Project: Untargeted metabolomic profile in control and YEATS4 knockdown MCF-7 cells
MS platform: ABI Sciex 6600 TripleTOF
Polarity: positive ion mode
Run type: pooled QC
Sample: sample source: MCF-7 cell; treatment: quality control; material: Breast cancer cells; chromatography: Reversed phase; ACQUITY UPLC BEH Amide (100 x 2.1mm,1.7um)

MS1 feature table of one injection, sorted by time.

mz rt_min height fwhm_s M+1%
886.588 2.91 3.4e3 5 -
905.549 2.91 2.7e3 5 -
91.056 2.91 2.5e3 3 -
808.547 2.91 2.2e3 12 -
76.041 2.91 2.2e3 3 -
621.512 2.91 2.1e3 3 55
857.551 2.91 2.1e3 7 74
930.643 2.91 1.7e3 4 -
719.570 2.91 1.6e3 5 -
865.616 2.91 1.6e3 12 54
921.522 2.91 1.5e3 3 50
788.577 2.92 6.8e3 15 59
263.152 2.92 4.9e3 3 -
436.299 2.92 4.1e3 3 35
859.566 2.92 4.0e3 3 52
720.583 2.92 2.5e3 4 -
613.543 2.92 2.5e3 3 35
563.528 2.92 2.5e3 5 -
881.551 2.92 2.3e3 3 54
812.576 2.92 2.1e3 17 58
491.381 2.92 1.8e3 4 -
452.295 2.93 1.7e4 4 22
597.512 2.93 7.2e3 3 52
876.597 2.93 4.2e3 3 43
222.088 2.94 9.4e3 3 -
176.080 2.94 5.6e3 3 -
400.296 2.94 3.7e3 6 -
601.544 2.96 1.6e4 4 37
174.082 2.96 7.8e3 3 -
504.327 2.96 4.6e3 3 -
464.332 2.96 3.5e3 3 -
164.062 2.96 2.7e3 8 12
204.075 2.96 2.5e3 3 -
880.630 2.96 1.8e3 5 52
520.297 2.96 1.7e3 3 -
589.544 2.97 3.0e3 3 45
462.317 2.97 2.4e3 3 28
852.598 2.98 7.8e3 3 44
573.512 2.98 5.9e3 3 42
835.567 2.98 4.9e3 11 -
